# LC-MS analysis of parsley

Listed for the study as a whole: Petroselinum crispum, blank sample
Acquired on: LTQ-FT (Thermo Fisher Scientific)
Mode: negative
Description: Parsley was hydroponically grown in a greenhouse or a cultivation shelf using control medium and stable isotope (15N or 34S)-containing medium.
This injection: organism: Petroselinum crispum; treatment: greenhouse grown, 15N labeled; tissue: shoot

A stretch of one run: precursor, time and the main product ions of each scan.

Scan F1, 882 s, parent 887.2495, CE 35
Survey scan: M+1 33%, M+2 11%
strong (>30%): 646.3527
medium (5-30%): 418.8657 586.0441 645.1024 683.7310 827.9391
weak (<5%): 621.6154

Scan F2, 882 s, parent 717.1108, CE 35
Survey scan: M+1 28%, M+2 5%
strong (>30%): 375.0007 619.1185
medium (5-30%): 240.9614 472.2875 475.1226 513.0278 543.1602 586.9650 617.1324 699.2048
weak (<5%): 313.3643 357.1084 473.4155 597.0359 673.3123

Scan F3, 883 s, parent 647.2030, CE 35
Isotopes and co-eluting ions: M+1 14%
strong (>30%): 587.2953 605.2158 615.2025
medium (5-30%): 265.1219 283.1471 379.2337 397.1323 415.1974 529.1706 555.2227 573.1909
weak (<5%): 305.0530 317.0716 431.0441 443.0828 445.0711 454.3387 471.0103 493.2698 511.2355 513.0901 515.3983 569.2557 597.2641 629.3795

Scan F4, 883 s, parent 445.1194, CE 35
strong (>30%): 203.0333

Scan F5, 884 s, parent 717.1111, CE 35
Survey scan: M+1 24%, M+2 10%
strong (>30%): 374.9886 619.1328
medium (5-30%): 284.9497 312.9444 315.3156 357.0463 540.9459
weak (<5%): 287.0944 450.9091 475.3942 483.0298 583.5244 619.8146

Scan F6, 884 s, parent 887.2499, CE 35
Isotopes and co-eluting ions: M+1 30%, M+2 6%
strong (>30%): 646.3076
medium (5-30%): 383.6826 620.9952 645.5021 684.0602 789.2603 800.9898

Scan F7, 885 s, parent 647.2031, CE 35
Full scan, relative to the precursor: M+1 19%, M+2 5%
strong (>30%): 587.2200 605.3594 615.2178
medium (5-30%): 265.1766 283.1345 305.1152 379.3370 397.2477 415.2303 555.1321 573.2529 629.2725
weak (<5%): 467.2772 470.9490 471.5608 485.3273 493.2431 511.0486 512.9968 515.2734 529.1375 569.4111 597.2362

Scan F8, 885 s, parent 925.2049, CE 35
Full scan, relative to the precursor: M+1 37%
strong (>30%): 721.0641 761.4329
medium (5-30%): 878.7581

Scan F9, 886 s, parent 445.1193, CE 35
strong (>30%): 203.0476

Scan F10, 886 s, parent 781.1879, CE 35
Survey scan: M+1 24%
strong (>30%): 439.0739 467.1747 478.1379 605.2856 645.2604 678.9831 683.0783
medium (5-30%): 411.1982 430.9532 436.7182 482.8566 501.1198 574.7267 576.6800 643.5504 647.1932 692.9989 717.0504 720.9039

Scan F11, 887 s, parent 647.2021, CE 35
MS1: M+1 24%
strong (>30%): 587.1765 605.2216 615.2242
medium (5-30%): 265.1685 283.2407 305.0301 379.1332 397.1292 415.1639 555.2797 573.2959 586.3109 629.2811
weak (<5%): 247.1519 377.1020 381.0057 457.1526 471.3442 511.2174 514.2692 515.3462 529.3862 561.3229 569.2824 597.2131

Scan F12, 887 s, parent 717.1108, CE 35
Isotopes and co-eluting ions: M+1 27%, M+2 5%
strong (>30%): 375.0727 619.2518
medium (5-30%): 512.9188 581.0339 583.1984 613.3139 656.9523 698.7339
weak (<5%): 238.8047 241.1592 312.6627 372.0781 450.9005 471.6684 555.2036 592.9747 627.1776 658.3645

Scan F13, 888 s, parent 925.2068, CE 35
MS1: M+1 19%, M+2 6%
strong (>30%): 360.2720 577.5390 792.7098 826.8296 895.6366

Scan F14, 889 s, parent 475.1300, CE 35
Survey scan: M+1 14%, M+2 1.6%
strong (>30%): 280.2826 423.2613 457.3020
medium (5-30%): 176.9952 203.1314 241.0333 297.0814 312.8106 314.2890 329.3379 339.2275 341.2765 385.2123 387.0901 388.0775 389.2317 401.1364 401.8874 429.0950 456.1588

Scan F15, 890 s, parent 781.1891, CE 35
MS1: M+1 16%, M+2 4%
strong (>30%): 438.9849 645.2285
medium (5-30%): 396.9929 401.0907 444.8673 464.9134 484.9062 538.9722 571.0605 604.9608 618.9483 688.5598 692.8057 699.2414 734.8690
weak (<5%): 467.0446 664.0154

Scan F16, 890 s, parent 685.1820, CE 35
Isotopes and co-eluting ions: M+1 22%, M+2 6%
strong (>30%): 667.0717
medium (5-30%): 303.1443 343.0015 521.1368 539.2477 581.1918 625.2113
weak (<5%): 320.9542 345.0898

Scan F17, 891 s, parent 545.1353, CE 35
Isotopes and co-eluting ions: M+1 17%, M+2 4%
strong (>30%): 203.0715

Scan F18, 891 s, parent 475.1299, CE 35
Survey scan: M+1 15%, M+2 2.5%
strong (>30%): 232.9969 339.0978 341.1138 347.2200 358.9191 385.2146 386.9935 432.1960 457.2700
medium (5-30%): 132.9944 278.9712 280.2281 312.9752 333.3610 339.9492 355.0220 373.1917 415.4439 417.0824 431.4995 439.3924

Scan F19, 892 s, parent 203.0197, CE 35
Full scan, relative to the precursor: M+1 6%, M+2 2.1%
strong (>30%): 69.0025 96.9975 115.0031 141.0059
medium (5-30%): 72.9701 86.9839 129.0390 159.0223 185.0112
weak (<5%): 71.0212 79.0242 85.0528 98.9649 110.9358 112.9147 116.9012

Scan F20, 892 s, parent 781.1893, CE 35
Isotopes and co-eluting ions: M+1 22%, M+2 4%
strong (>30%): 438.9810 645.1512
medium (5-30%): 362.0943 394.0887 398.2140 468.9802 577.1851 586.9926 605.2252 646.8786 676.5889 683.3104 721.5721 749.2001
weak (<5%): 349.2844 578.3329

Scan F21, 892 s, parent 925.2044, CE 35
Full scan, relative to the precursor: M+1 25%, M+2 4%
strong (>30%): 546.6348

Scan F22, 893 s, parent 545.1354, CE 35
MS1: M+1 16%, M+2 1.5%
strong (>30%): 202.9895

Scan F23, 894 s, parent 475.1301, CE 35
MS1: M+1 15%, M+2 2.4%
strong (>30%): 341.1557 387.9258 456.4150 457.2868
medium (5-30%): 156.9283 186.9191 205.0076 259.0036 294.9547 313.0479 319.1064 329.0788 347.2818 355.1203 377.2887 391.2815 411.0536 431.3213 434.2725
weak (<5%): 250.9999

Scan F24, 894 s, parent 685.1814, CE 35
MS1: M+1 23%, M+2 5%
strong (>30%): 667.1133
medium (5-30%): 321.1931 342.9360 345.0142 521.2675 539.1912 581.1679 625.1401
weak (<5%): 303.1115 362.9957 520.6555

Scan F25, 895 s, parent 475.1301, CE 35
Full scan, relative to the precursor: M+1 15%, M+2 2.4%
strong (>30%): 235.0488 258.0204 302.3074 338.1365 342.1699 416.2549 458.1617
medium (5-30%): 380.9442 386.2679 388.0411 415.2102 429.7169

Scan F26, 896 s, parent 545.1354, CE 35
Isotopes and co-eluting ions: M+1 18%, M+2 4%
strong (>30%): 203.0632
weak (<5%): 327.3796 332.9998 399.1259

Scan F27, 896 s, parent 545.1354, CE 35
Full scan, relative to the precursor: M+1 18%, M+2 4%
strong (>30%): 203.0368 204.0905
medium (5-30%): 362.1189 369.2248 374.0488 384.1759 400.9366 403.9724 456.3113 472.8685 501.1748 502.0193 527.9824

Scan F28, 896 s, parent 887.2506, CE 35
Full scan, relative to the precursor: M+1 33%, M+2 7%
strong (>30%): 645.2012
medium (5-30%): 341.0801 382.7314 432.3850 542.1801 544.9474 585.3564 592.9152 693.2264 711.4343
weak (<5%): 297.1558

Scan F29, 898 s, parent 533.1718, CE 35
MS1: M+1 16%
strong (>30%): 191.0843

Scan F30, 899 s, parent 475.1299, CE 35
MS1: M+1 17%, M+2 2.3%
strong (>30%): 342.0114 377.8680 409.7488 458.0617 459.5370
medium (5-30%): 203.1497 235.0846 242.0827 251.2145 304.1300 327.7650 330.0901 340.3107 371.2531 372.9278 396.1744 415.9694 440.4160 457.2991

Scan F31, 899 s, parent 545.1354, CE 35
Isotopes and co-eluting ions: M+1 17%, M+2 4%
strong (>30%): 203.0533 204.0082 527.9670
medium (5-30%): 172.9386 241.0624 323.2266 365.1729 383.9430 431.3784 442.2386 501.6603 503.4263
weak (<5%): 275.1282 334.2491 342.2280 397.9327 448.1086 477.2726

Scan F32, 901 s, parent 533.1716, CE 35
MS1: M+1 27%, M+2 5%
strong (>30%): 191.0418

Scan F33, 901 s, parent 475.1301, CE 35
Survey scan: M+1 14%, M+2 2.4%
strong (>30%): 209.1532 341.9857 360.1224 386.3710 432.0111 432.8741 458.0006
medium (5-30%): 205.1007 240.8766 264.7651 288.1459 313.8897 332.9871 334.2466 340.8410 343.3915 388.9215 457.0487 460.5154

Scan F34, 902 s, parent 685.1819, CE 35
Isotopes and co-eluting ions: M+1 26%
strong (>30%): 667.1069
medium (5-30%): 321.0956 342.9570 344.9491 521.1868 539.1570 581.2341 625.2050
weak (<5%): 303.2325 363.0421

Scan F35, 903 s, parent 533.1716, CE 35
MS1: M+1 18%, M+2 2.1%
strong (>30%): 191.0228

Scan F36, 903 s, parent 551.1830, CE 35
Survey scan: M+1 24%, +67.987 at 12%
strong (>30%): 209.0895
medium (5-30%): 325.1065
weak (<5%): 320.9677 446.9876 505.3318 533.0695

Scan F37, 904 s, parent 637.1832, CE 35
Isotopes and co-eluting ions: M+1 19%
strong (>30%): 295.1599 502.8549
medium (5-30%): 389.1404 445.0748 463.1298 465.1890 490.9471 503.6134 533.2936 539.2961 593.2623 618.9597
weak (<5%): 321.0464 339.9557 431.0923 454.9440 461.1495

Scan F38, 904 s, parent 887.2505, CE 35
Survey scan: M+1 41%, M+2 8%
strong (>30%): 645.2531
medium (5-30%): 683.2015
weak (<5%): 545.0685 581.0619 725.1813

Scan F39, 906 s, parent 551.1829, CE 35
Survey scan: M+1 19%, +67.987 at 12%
strong (>30%): 209.1166
medium (5-30%): 325.0948
weak (<5%): 190.8369 416.9922 533.2385

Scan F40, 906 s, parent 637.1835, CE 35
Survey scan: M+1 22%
strong (>30%): 295.0182 503.2283
medium (5-30%): 444.8373 459.0505 463.0667 539.0703
weak (<5%): 343.0181 454.8629 461.0714 474.7032 572.8370 601.0345
